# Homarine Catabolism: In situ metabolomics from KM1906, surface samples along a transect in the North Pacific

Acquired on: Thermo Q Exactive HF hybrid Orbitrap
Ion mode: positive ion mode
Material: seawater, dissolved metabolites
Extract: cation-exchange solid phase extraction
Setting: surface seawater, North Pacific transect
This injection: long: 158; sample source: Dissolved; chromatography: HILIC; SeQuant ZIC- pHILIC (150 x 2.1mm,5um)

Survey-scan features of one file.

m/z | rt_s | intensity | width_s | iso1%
214.090 | 5 | 1.8e8 | 4 | 11
231.116 | 5 | 2.4e7 | 3 | 10
158.027 | 5 | 1.2e7 | 4 | 6
141.000 | 5 | 4.8e6 | 4 | 6
95.050 | 5 | 4.2e6 | 3 | 6
212.074 | 5 | 2.2e6 | 4 | 9
102.092 | 5 | 1.2e6 | 3 | -
228.069 | 5 | 1.2e6 | 5 | 10
100.076 | 5 | 1.1e6 | 6 | -
210.058 | 5 | 7.3e5 | 4 | -
105.045 | 5 | 6.1e5 | 5 | -
230.085 | 5 | 4.0e5 | 4 | -
219.047 | 5 | 2.9e5 | 5 | -
170.027 | 5 | 2.5e5 | 5 | -
91.042 | 5 | 2.5e5 | 4 | -
226.054 | 5 | 1.7e5 | 6 | -
113.108 | 5 | 2.2e8 | 3 | -
74.097 | 5 | 9.2e7 | 6 | 4
115.123 | 5 | 6.0e7 | 3 | -
96.081 | 5 | 5.0e7 | 3 | -
72.081 | 5 | 4.6e7 | 4 | -
88.076 | 5 | 2.7e7 | 3 | 3
114.092 | 5 | 2.2e7 | 3 | -
132.102 | 5 | 2.1e7 | 3 | -
116.107 | 5 | 1.8e7 | 3 | -
112.076 | 5 | 1.2e7 | 3 | 6
141.139 | 5 | 1.2e7 | 3 | -
98.097 | 5 | 1.2e7 | 3 | -
159.149 | 5 | 1.1e7 | 3 | -
100.113 | 5 | 7.8e6 | 3 | -
70.066 | 5 | 7.2e6 | 3 | -
130.086 | 5 | 6.2e6 | 3 | -
97.077 | 5 | 3.1e6 | 3 | -
158.118 | 5 | 2.9e6 | 3 | -
87.092 | 5 | 2.9e6 | 4 | 3
131.118 | 5 | 2.2e6 | 6 | 6
102.128 | 5 | 2.2e6 | 3 | -
94.066 | 5 | 1.7e6 | 3 | -
85.077 | 5 | 1.7e6 | 3 | -
86.061 | 5 | 1.6e6 | 4 | -
144.138 | 5 | 1.5e6 | 3 | -
167.154 | 5 | 1.4e6 | 3 | -
142.123 | 5 | 1.3e6 | 3 | -
90.092 | 5 | 1.3e6 | 3 | -
80.050 | 5 | 7.2e5 | 5 | -
86.097 | 5 | 6.1e5 | 3 | -
99.092 | 5 | 4.6e5 | 4 | -
84.081 | 5 | 4.5e5 | 3 | -
77.039 | 5 | 3.0e5 | 4 | -
118.123 | 5 | 2.4e5 | 3 | -
109.077 | 5 | 2.4e5 | 3 | -
128.144 | 5 | 1.8e5 | 5 | -
124.055 | 5 | 1.4e5 | 7 | -
174.113 | 5 | 1.4e5 | 5 | -
73.078 | 5 | 1.3e5 | 5 | -
68.050 | 5 | 1.2e5 | 4 | -
139.018 | 7 | 3.0e5 | 4 | -
123.041 | 7 | 2.0e5 | 4 | -
62.982 | 7 | 1.9e5 | 5 | -
93.022 | 7 | 1.3e5 | 20 | -
227.375 | 7 | 1.0e5 | 9 | -
128.954 | 7 | 9.0e5 | 5 | -
89.108 | 7 | 8.8e5 | 20 | -
107.967 | 7 | 1.8e5 | 6 | -
383.400 | 8 | 2.5e5 | 19 | -
438.193 | 8 | 1.4e5 | 4 | -
324.077 | 9 | 7.5e5 | 6 | -
397.166 | 9 | 5.7e5 | 4 | 9
369.135 | 9 | 2.6e5 | 7 | 17
363.088 | 9 | 1.1e5 | 7 | -
436.178 | 9 | 1.1e5 | 4 | -
408.146 | 9 | 1.1e5 | 8 | -
339.264 | 10 | 3.9e5 | 91 | -
520.356 | 11 | 2.1e5 | 22 | 34
136.022 | 11 | 1.1e5 | 21 | -
284.197 | 12 | 4.2e5 | 86 | 20
130.159 | 15 | 2.3e5 | 58 | -
194.085 | 16 | 3.2e5 | 85 | -
296.046 | 18 | 4.3e6 | 86 | -
341.104 | 19 | 8.9e5 | 86 | -
269.035 | 19 | 3.9e5 | 85 | -
297.050 | 20 | 1.9e5 | 85 | -
286.117 | 20 | 1.5e5 | 81 | 13
100.113 | 26 | 2.5e5 | 17 | -
84.064 | 29 | 1.4e5 | 42 | -
128.954 | 31 | 3.7e5 | 36 | -
125.071 | 38 | 1.9e5 | 40 | -
81.045 | 38 | 1.1e5 | 418 | -
114.111 | 41 | 2.5e5 | 26 | -
100.076 | 42 | 3.0e5 | 41 | -
89.108 | 53 | 3.0e5 | 10 | -
89.108 | 62 | 3.1e5 | 22 | -
84.064 | 62 | 1.5e5 | 36 | -
128.954 | 63 | 3.5e5 | 37 | -
125.071 | 64 | 2.0e5 | 21 | -
234.077 | 65 | 2.6e5 | 117 | -
95.025 | 67 | 1.3e5 | 72 | -
130.159 | 72 | 2.2e5 | 30 | -
89.108 | 87 | 2.6e5 | 12 | -
95.025 | 89 | 1.3e5 | 12 | -
460.270 | 91 | 6.5e5 | 10 | 29
432.238 | 91 | 6.0e5 | 11 | 27
98.097 | 91 | 1.8e5 | 241 | -
415.212 | 92 | 3.3e5 | 10 | 26
236.113 | 95 | 4.1e5 | 7 | 7
159.065 | 95 | 1.5e5 | 7 | -
272.970 | 95 | 1.2e5 | 77 | -
316.212 | 97 | 2.3e5 | 11 | -
259.148 | 98 | 1.2e6 | 13 | 13
163.075 | 98 | 3.2e5 | 10 | -
239.128 | 98 | 2.8e5 | 9 | 13
367.094 | 98 | 1.2e5 | 11 | -
199.181 | 100 | 7.7e5 | 9 | 12
89.108 | 100 | 2.4e5 | 31 | -
158.154 | 100 | 1.8e5 | 12 | 12
284.186 | 100 | 1.6e5 | 9 | 19
273.127 | 101 | 3.5e5 | 8 | 8
217.107 | 101 | 2.9e5 | 7 | 17
207.159 | 101 | 2.2e5 | 7 | 14
224.186 | 101 | 1.3e5 | 7 | -
234.134 | 101 | 1.3e5 | 7 | -
149.060 | 103 | 8.4e5 | 7 | 8
211.097 | 103 | 3.8e5 | 7 | -
105.034 | 103 | 1.8e5 | 9 | -
163.133 | 104 | 6.6e6 | 7 | 9
180.160 | 104 | 2.0e6 | 7 | 8
107.071 | 104 | 6.1e5 | 7 | 4
251.185 | 104 | 4.4e5 | 8 | 15
180.102 | 104 | 2.6e5 | 9 | 11
89.060 | 104 | 2.3e5 | 7 | -
208.191 | 104 | 2.2e5 | 7 | -
256.155 | 104 | 1.5e5 | 8 | -
210.059 | 104 | 1.1e5 | 12 | -
144.138 | 105 | 1.2e5 | 10 | -
213.160 | 105 | 9.9e4 | 10 | -
275.143 | 106 | 3.9e5 | 8 | 17
230.085 | 106 | 2.4e5 | 9 | -
212.074 | 106 | 1.2e5 | 11 | -
171.149 | 107 | 3.8e6 | 8 | 9
73.065 | 107 | 2.2e5 | 5 | -
196.170 | 108 | 2.7e6 | 10 | 14
198.185 | 108 | 1.3e6 | 12 | 15
149.117 | 108 | 3.0e5 | 6 | -
130.159 | 108 | 2.5e5 | 157 | -
183.102 | 108 | 1.1e5 | 10 | -
246.170 | 108 | 1.1e5 | 8 | -
286.053 | 108 | 1.4e5 | 8 | -
70.066 | 109 | 3.8e5 | 6 | -
184.170 | 110 | 1.5e7 | 10 | 12
194.154 | 110 | 3.1e5 | 10 | 16
286.157 | 110 | 1.8e5 | 12 | -
102.092 | 110 | 1.7e5 | 49 | -
156.138 | 110 | 1.5e5 | 12 | -
238.201 | 110 | 1.3e5 | 7 | -
225.196 | 110 | 1.2e5 | 18 | 17
331.215 | 110 | 1.1e5 | 10 | -
230.140 | 110 | 1.0e5 | 21 | -
193.144 | 111 | 6.7e5 | 7 | 8
142.123 | 111 | 4.4e5 | 8 | 9
210.170 | 111 | 3.5e5 | 7 | 9
388.255 | 111 | 1.0e5 | 9 | -
135.102 | 112 | 7.4e5 | 5 | 5
184.133 | 112 | 1.7e5 | 10 | 17
195.092 | 113 | 3.6e5 | 12 | 16
100.076 | 113 | 2.3e5 | 35 | -
165.113 | 113 | 1.4e5 | 10 | -
152.128 | 113 | 1.2e5 | 6 | -
347.243 | 113 | 1.1e5 | 12 | -
182.139 | 113 | 1.1e5 | 6 | -
272.186 | 113 | 1.0e5 | 14 | -
344.228 | 114 | 2.0e5 | 7 | 20
134.090 | 114 | 1.1e5 | 10 | -
240.066 | 114 | 9.9e4 | 12 | -
166.086 | 117 | 1.9e6 | 7 | 10
131.118 | 119 | 3.3e5 | 110 | -
300.202 | 119 | 2.2e5 | 6 | 14
126.092 | 119 | 1.1e5 | 7 | -
276.066 | 120 | 2.6e5 | 12 | 20
143.107 | 120 | 1.2e5 | 7 | -
226.180 | 120 | 4.6e5 | 7 | 13
244.191 | 120 | 4.2e5 | 7 | 14
289.249 | 120 | 3.1e5 | 7 | 15
167.107 | 120 | 2.4e5 | 10 | 12
145.076 | 120 | 2.0e5 | 10 | -
284.140 | 120 | 1.3e5 | 10 | -
185.117 | 120 | 1.2e5 | 11 | -
151.092 | 120 | 1.1e5 | 7 | -
239.149 | 121 | 3.5e5 | 7 | 9
248.186 | 121 | 2.1e5 | 10 | -
256.176 | 122 | 1.8e5 | 6 | -
190.050 | 123 | 2.1e6 | 7 | 11
172.039 | 123 | 3.4e5 | 7 | 12
138.091 | 123 | 2.0e5 | 12 | -
196.076 | 123 | 1.4e5 | 11 | -
100.076 | 124 | 1.6e6 | 6 | 5
211.087 | 124 | 5.5e5 | 14 | -
207.092 | 124 | 1.3e5 | 11 | -
246.207 | 124 | 1.2e5 | 11 | 25
117.103 | 124 | 1.1e5 | 8 | -
250.086 | 125 | 5.1e5 | 9 | 19
